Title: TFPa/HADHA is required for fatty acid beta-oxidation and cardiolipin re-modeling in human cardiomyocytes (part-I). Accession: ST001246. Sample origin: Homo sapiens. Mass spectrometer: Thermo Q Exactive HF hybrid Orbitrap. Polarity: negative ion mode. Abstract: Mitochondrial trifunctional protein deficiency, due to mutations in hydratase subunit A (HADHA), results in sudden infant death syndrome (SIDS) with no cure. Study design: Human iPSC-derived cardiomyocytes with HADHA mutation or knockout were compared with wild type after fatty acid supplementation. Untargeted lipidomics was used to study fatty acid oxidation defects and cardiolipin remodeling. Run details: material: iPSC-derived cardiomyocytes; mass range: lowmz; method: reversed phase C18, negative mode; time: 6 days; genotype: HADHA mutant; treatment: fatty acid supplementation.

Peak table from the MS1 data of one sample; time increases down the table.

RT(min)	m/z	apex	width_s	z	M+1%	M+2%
9.23	339.2328	1.1e5	10	-	-	-
9.24	212.0557	3.1e5	16	-	-	-
9.25	212.0152	6.6e5	4	-	-	-
9.26	118.0035	1.6e5	6	-	-	-
9.26	171.0665	1.3e5	5	-	-	-
9.26	805.6246	2.1e5	3	1	66	-
9.26	507.3757	1.9e5	14	-	-	-
9.26	577.4149	1.6e5	4	-	-	-
9.26	619.4623	1.5e5	7	-	-	-
9.26	313.0786	1.3e5	2	-	-	-
9.26	105.0446	1.3e5	3	-	-	-
9.27	212.0198	7.7e5	4	-	-	-
9.27	450.3155	3.4e5	6	-	-	-
9.27	239.0593	1.6e5	3	-	-	-
9.27	150.0008	1.3e5	4	-	-	-
9.28	116.9273	1.0e6	6	-	-	-
9.30	116.9333	1.3e5	29	-	-	-
9.31	212.0963	1.2e5	3	-	-	-
9.32	112.9844	1.0e6	4	-	-	-
9.32	212.1312	7.8e5	11	-	-	-
9.35	218.0060	1.2e5	4	-	-	-
9.35	222.0167	1.2e5	2	-	-	-
9.36	143.0200	1.3e5	6	-	-	-
9.37	212.0589	3.9e5	33	-	-	-
9.37	212.0518	1.5e5	3	-	-	-
9.38	212.0195	7.6e5	3	1	10	-
9.38	140.9851	1.3e5	5	-	-	-
9.38	216.9335	1.3e5	4	-	-	-
9.39	212.1335	6.5e5	6	-	-	-
9.40	101.9325	8.4e5	3	-	-	-
9.40	212.0590	3.7e5	37	-	-	-
9.41	134.0348	2.0e5	66	-	-	-
9.41	208.3501	1.1e5	3	-	-	-
9.43	122.0348	1.7e5	26	-	-	-
9.45	114.9350	3.2e5	75	-	-	-
9.45	146.0349	1.1e5	6	-	-	-
9.46	212.0900	3.6e5	37	-	-	-
9.47	118.0035	1.5e5	12	-	-	-
9.48	212.0999	1.2e5	3	-	-	-
9.49	101.9325	1.0e6	16	-	-	-
9.49	139.0059	5.2e5	8	-	-	-
9.50	109.0395	3.2e5	89	-	-	-
9.50	919.6028	1.2e5	4	-	-	-
9.50	483.3277	1.2e5	2	-	-	-
9.51	212.0201	6.6e5	2	-	-	-
9.51	201.0249	4.6e5	273	1	9	-
9.51	141.0521	2.4e5	48	-	-	-
9.51	215.8988	1.4e5	15	-	-	-
9.52	212.9256	2.3e5	2	-	-	-
9.52	211.2288	2.1e5	3	-	-	-
9.53	822.6154	1.3e5	10	-	-	-
9.54	116.9273	9.9e5	4	-	-	-
9.54	795.5959	1.4e5	3	-	-	-
9.54	212.0523	1.4e5	8	-	-	-
9.56	212.1292	8.1e5	7	-	-	-
9.56	115.0752	1.3e5	6	-	-	-
9.56	129.0546	1.1e5	3	-	-	-
9.58	212.0177	8.0e5	16	1	10	-
9.60	277.0281	1.5e5	8	-	-	-
9.60	172.9571	1.2e5	4	-	-	-
9.60	469.2658	1.7e5	4	-	-	-
9.60	212.0968	1.6e5	7	-	-	-
9.60	919.6026	1.2e5	4	-	-	-
9.60	212.0489	1.2e5	4	-	-	-
9.60	339.2329	1.1e5	2	-	-	-
9.65	212.9272	1.7e5	5	-	-	-
9.65	212.0518	1.3e5	5	-	-	-
9.68	212.1002	1.4e5	5	-	-	-
9.69	212.0155	6.1e5	2	-	-	-
9.69	139.0059	4.7e5	11	-	-	-
9.70	822.6145	1.1e5	3	-	-	-
9.71	481.3309	2.6e5	22	-	-	-
9.71	212.9276	1.7e5	3	-	-	-
9.71	160.9786	1.4e5	27	-	-	-
9.71	102.9307	3.2e5	61	-	-	-
9.72	139.0059	4.9e5	5	-	-	-
9.72	220.0197	2.5e5	80	-	-	-
9.72	105.0446	1.2e5	6	-	-	-
9.73	141.0521	2.7e5	9	-	-	-
9.73	394.2882	1.4e5	3	-	-	-
9.75	130.0399	3.3e5	139	-	-	-
9.78	212.0185	8.4e5	19	-	-	-
9.79	140.9852	1.3e5	14	-	-	-
9.80	111.0188	1.3e5	2	-	-	-
9.81	172.9934	1.2e5	6	-	-	-
9.82	208.3528	1.5e5	16	-	-	-
9.82	137.0345	1.1e5	4	-	-	-
9.82	122.0347	1.6e5	17	-	-	-
9.83	212.0932	2.4e5	8	-	-	-
9.85	212.9258	2.1e5	2	-	-	-
9.85	211.2281	1.9e5	4	-	-	-
9.85	127.0365	2.4e5	31	-	-	-
9.85	135.0348	1.8e5	186	-	-	-
9.86	212.1286	7.5e5	8	-	-	-
9.86	212.0155	5.6e5	3	-	-	-
9.86	777.5939	1.2e5	3	-	-	-
9.87	116.9273	9.9e5	4	-	-	-
9.87	143.9903	2.6e5	62	-	-	-
9.87	141.0521	2.4e5	3	-	-	-
9.90	891.6800	1.4e5	2	-	-	-
9.90	394.2883	1.4e5	11	-	-	-
9.91	139.0059	5.6e5	11	-	-	-
9.91	119.9458	5.5e5	81	-	-	-
9.93	212.0474	1.5e5	2	-	-	-
9.93	212.1332	7.0e5	6	-	-	-
9.95	277.0282	1.6e5	9	-	-	-
9.95	439.2839	1.3e5	4	-	-	-
9.97	212.0966	1.5e5	17	-	-	-
9.98	705.5539	1.5e5	6	-	-	-
9.98	341.1277	1.4e5	3	-	-	-
9.98	878.6669	1.2e5	3	-	-	-
9.98	391.2591	1.2e5	14	-	-	-
9.98	919.7117	1.2e5	4	1	90	-
9.98	451.3102	1.1e5	3	-	-	-
9.98	820.6435	1.8e5	8	-	-	-
9.99	166.9928	1.1e5	3	-	-	-
10.01	116.9273	9.7e5	5	-	-	-
10.01	208.3499	1.4e5	3	-	-	-
10.02	122.0347	1.5e5	4	-	-	-
10.02	508.3497	1.2e5	4	-	-	-
10.03	211.2295	1.3e5	2	-	-	-
10.06	212.1309	7.6e5	11	1	12	-
10.06	156.9800	6.4e5	109	-	-	-
10.06	120.0555	3.7e5	152	-	-	-
10.06	473.2825	1.2e5	3	-	-	-
10.06	172.9571	1.1e5	4	-	-	-
10.08	139.0059	5.2e5	4	-	-	-
10.08	299.0063	1.4e5	3	-	-	-
10.10	215.9002	1.4e5	6	-	-	-
10.10	239.0953	1.4e5	3	-	-	-
10.11	212.0193	7.7e5	3	-	-	-
10.13	208.3500	1.3e5	5	-	-	-
10.14	101.9325	1.0e6	7	-	-	-
10.14	212.1284	7.2e5	7	-	-	-
10.14	211.2274	1.7e5	5	-	-	-
10.14	178.0613	1.3e5	11	-	-	-
10.15	116.9197	2.9e5	109	-	-	-
10.16	212.0210	5.7e5	3	-	-	-
10.16	101.9325	9.7e5	7	-	-	-
10.16	877.6648	1.2e5	5	-	-	-
10.17	139.0059	5.2e5	4	-	-	-
10.17	141.0183	1.6e5	4	-	-	-
10.17	140.9851	1.4e5	11	-	-	-
10.17	345.1376	1.3e5	5	-	-	-
10.18	160.9785	1.7e5	3	-	-	-
10.19	143.0200	1.4e5	12	-	-	-
10.19	202.9868	9.5e5	198	-	-	-
10.19	118.9683	1.6e5	9	-	-	-
10.20	134.0459	1.5e5	4	-	-	-
10.21	620.4648	1.2e5	2	-	-	-
10.22	212.0557	2.9e5	24	-	-	-
10.22	116.9333	1.3e5	9	-	-	-
10.22	849.6340	1.3e5	4	-	-	-
10.23	187.0091	2.9e5	165	-	-	-
10.23	178.0613	1.3e5	4	-	-	-
10.24	212.1337	6.0e5	6	-	-	-
10.24	619.4619	3.8e5	14	-	-	-
10.24	212.9263	2.3e5	4	-	-	-
10.24	820.6437	2.0e5	7	1	55	-
10.24	211.2275	1.9e5	3	-	-	-
10.24	389.2912	1.6e5	4	-	-	-
10.24	563.3992	1.6e5	2	-	-	-
10.24	365.2673	1.6e5	4	-	-	-
10.24	391.4281	1.4e5	4	-	-	-
10.24	239.0593	1.3e5	2	-	-	-
10.24	920.7152	1.3e5	2	-	-	-
10.24	941.7381	1.2e5	5	-	-	-
10.28	101.9325	9.7e5	7	-	-	-
10.30	109.0395	3.0e5	23	-	-	-
10.30	212.0155	7.0e5	4	-	-	-
10.30	857.7410	1.3e5	4	-	-	-
10.31	329.1911	1.3e5	4	-	-	-
10.32	138.0185	1.2e5	3	-	-	-
10.32	212.0195	8.1e5	9	-	-	-
10.32	212.1346	3.7e5	3	-	-	-
10.32	141.0521	3.0e5	27	-	-	-
10.33	129.9746	2.6e5	53	-	-	-
10.33	172.9933	1.4e5	4	-	-	-
10.33	146.0236	1.3e5	6	-	-	-
10.34	211.2278	1.9e5	4	-	-	-
10.34	140.9852	1.7e5	4	-	-	-
10.34	185.0462	1.4e5	4	-	-	-
10.34	347.1710	1.3e5	2	-	-	-
10.35	243.9530	1.0e6	22	-	-	-
10.35	141.0521	4.0e5	12	-	-	-
10.35	933.7277	2.5e5	8	1	87	-
10.35	157.9697	2.0e5	6	-	-	-
10.35	117.0077	1.5e5	2	-	-	-
10.35	212.0520	1.5e5	6	-	-	-
10.35	143.0702	1.4e5	6	-	-	-
10.35	101.9796	1.3e5	3	-	-	-
10.35	223.9845	1.3e5	4	-	-	-
10.35	340.9404	1.1e5	2	-	-	-
10.35	121.9429	3.6e5	5	-	-	-
10.35	465.3262	2.3e5	8	-	-	-
10.35	144.0267	2.1e5	7	-	-	-
10.35	166.9929	1.2e5	4	-	-	-
10.36	507.3747	5.5e5	35	1	25	-
10.36	819.6406	4.0e5	12	-	-	-
10.36	171.1018	1.8e5	14	-	-	-
